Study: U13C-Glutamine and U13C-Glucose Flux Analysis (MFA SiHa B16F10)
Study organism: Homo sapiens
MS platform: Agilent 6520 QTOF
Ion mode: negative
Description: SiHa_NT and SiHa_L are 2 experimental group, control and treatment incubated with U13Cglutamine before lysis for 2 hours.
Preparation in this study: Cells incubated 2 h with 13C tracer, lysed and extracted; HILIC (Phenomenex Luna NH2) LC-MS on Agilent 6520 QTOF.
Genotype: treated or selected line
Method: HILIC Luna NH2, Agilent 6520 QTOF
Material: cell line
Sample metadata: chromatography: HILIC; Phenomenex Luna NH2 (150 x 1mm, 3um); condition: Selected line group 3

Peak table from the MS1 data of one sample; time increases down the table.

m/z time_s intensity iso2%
344.146 633 1.4e3 -
192.029 634 2.2e3 -
98.025 634 2.0e3 -
292.891 634 1.9e3 -
157.122 634 1.6e3 -
830.623 634 1.1e3 -
192.031 635 1.9e3 -
807.600 635 1.2e3 -
336.898 636 1.9e3 -
173.056 637 3.5e3 -
72.046 637 1.8e3 -
442.137 637 1.1e3 -
238.066 637 1.1e3 -
805.612 638 2.5e3 -
192.068 638 1.7e3 -
174.059 638 1.6e3 -
225.058 639 2.4e3 -
818.591 639 2.0e3 -
280.134 640 2.5e3 -
205.073 640 2.2e3 -
832.607 641 3.3e3 45
236.057 641 3.3e3 -
203.067 642 4.6e3 -
272.115 642 2.2e3 -
219.101 642 1.1e3 -
325.027 644 1.9e3 -
320.011 644 1.3e3 -
187.072 645 2.5e3 -
249.037 645 2.5e3 -
179.064 645 1.9e3 -
210.928 646 1.1e3 -
391.288 647 2.5e3 -
208.934 647 1.9e3 -
304.060 647 1.3e3 -
177.043 648 2.4e3 -
152.939 648 1.1e3 -
286.910 650 1.4e3 -
98.952 650 1.3e3 -
331.109 650 1.2e3 -
177.039 651 2.2e3 -
345.090 651 1.8e3 -
274.126 653 2.0e3 -
138.034 653 1.1e3 -
233.044 654 1.6e3 -
155.946 655 1.8e3 -
176.929 656 1.7e3 -
406.159 656 1.1e3 -
273.628 657 3.4e3 -
352.858 657 1.2e3 -
134.972 657 1.1e3 -
291.096 657 1.1e3 -
122.968 658 1.5e3 -
247.040 659 3.6e3 -
174.056 659 1.5e3 -
138.942 659 1.3e3 -
188.939 661 3.4e3 -
228.931 661 1.3e3 -
418.910 662 1.1e3 -
254.907 663 1.7e3 -
294.903 663 1.5e3 -
236.063 663 1.4e3 -
258.925 663 1.1e3 -
321.130 664 2.0e3 -
294.900 664 1.5e3 -
196.070 664 1.1e3 -
258.049 664 1.1e3 -
289.065 665 1.7e3 -
314.925 665 1.4e3 -
157.008 665 1.1e3 -
138.038 666 1.9e3 -
260.062 666 1.1e3 -
258.984 668 2.3e3 -
336.960 669 1.9e3 -
238.080 670 2.7e3 -
146.038 670 1.6e3 -
164.975 670 1.3e3 -
247.034 671 3.0e3 -
209.074 672 1.4e3 -
257.047 674 2.4e3 -
292.891 674 1.7e3 -
436.866 675 1.3e3 -
298.101 676 4.2e3 -
217.101 676 3.0e3 -
87.009 676 1.3e3 -
402.084 676 1.1e3 -
320.084 678 1.7e3 -
462.107 678 1.3e3 -
329.095 678 1.2e3 -
307.114 679 2.3e3 -
380.103 680 2.2e3 -
90.019 680 1.7e3 -
544.920 680 1.6e3 -
224.019 680 1.3e3 -
120.011 680 1.1e3 -
380.926 681 1.3e3 -
442.136 682 1.4e3 -
496.180 682 1.1e3 -
143.108 683 1.1e3 -
271.098 684 3.4e3 -
193.054 684 2.2e3 -
462.922 684 1.6e3 -
314.925 684 1.1e3 -
443.132 686 1.8e3 -
289.068 686 1.3e3 -
405.156 688 3.5e3 -
386.941 688 1.7e3 -
710.880 688 1.2e3 -
118.969 688 1.1e3 -
701.529 689 1.1e3 -
804.612 690 1.3e3 -
396.953 690 1.1e3 -
628.880 691 1.5e3 -
440.940 692 4.7e3 -
451.159 692 1.1e3 -
518.868 692 1.1e3 -
668.997 693 1.1e3 -
504.994 694 3.4e3 -
306.026 694 3.2e3 -
526.975 694 1.4e3 -
956.962 694 1.4e3 -
418.959 694 1.3e3 -
766.803 694 1.2e3 -
359.944 694 1.1e3 -
465.171 695 1.4e3 -
221.052 695 1.2e3 -
340.989 696 4.5e3 -
166.046 696 1.2e3 -
446.956 696 1.2e3 -
258.985 697 3.2e3 -
604.931 697 2.0e3 -
235.180 697 1.7e3 -
686.926 697 1.1e3 -
320.967 697 1.1e3 -
633.030 698 2.4e3 -
544.918 698 2.2e3 -
710.883 698 1.6e3 -
586.996 698 1.6e3 -
600.844 698 1.2e3 -
628.891 699 1.7e3 -
176.927 699 1.2e3 -
532.981 700 3.8e3 -
656.994 700 2.4e3 -
60.018 700 1.3e3 -
552.034 700 1.2e3 -
522.935 701 3.8e3 -
470.031 701 1.8e3 -
224.021 701 1.6e3 -
406.158 701 1.4e3 -
682.826 701 1.2e3 -
792.881 701 1.1e3 -
422.991 702 3.3e3 -
444.971 702 2.2e3 -
358.890 702 2.2e3 -
334.126 702 1.9e3 -
329.987 702 1.5e3 -
599.233 702 1.1e3 -
418.910 703 2.2e3 -
526.977 703 1.8e3 -
626.913 703 1.5e3 -
598.950 703 1.4e3 -
550.941 703 1.2e3 -
384.951 703 1.2e3 -
509.019 704 4.3e3 -
362.971 704 3.3e3 -
628.883 704 1.4e3 -
706.833 704 1.1e3 -
127.001 705 3.6e3 -
516.950 705 1.9e3 -
386.938 705 1.3e3 -
680.952 705 1.3e3 -
359.946 705 1.2e3 -
792.893 705 1.2e3 -
462.925 706 2.1e3 -
166.044 706 1.4e3 -
412.996 706 1.3e3 -
604.932 707 2.1e3 -
493.992 707 1.7e3 -
696.981 707 1.2e3 -
622.859 707 1.1e3 -
614.981 708 2.2e3 -
738.995 708 1.2e3 -
450.979 709 4.5e3 -
330.994 709 1.5e3 -
248.053 710 1.7e3 -
491.044 710 1.2e3 -
225.098 711 2.5e3 -
143.022 712 2.2e3 -
259.114 712 1.5e3 -
183.005 712 1.1e3 -
246.046 713 3.6e3 -
171.007 713 1.6e3 -
339.047 713 1.3e3 -
442.133 713 1.3e3 -
604.920 715 1.9e3 -
99.007 715 1.8e3 -
334.132 715 1.4e3 -
327.045 716 3.3e3 -
409.048 716 1.8e3 -
418.959 716 1.3e3 -
221.055 716 1.2e3 -
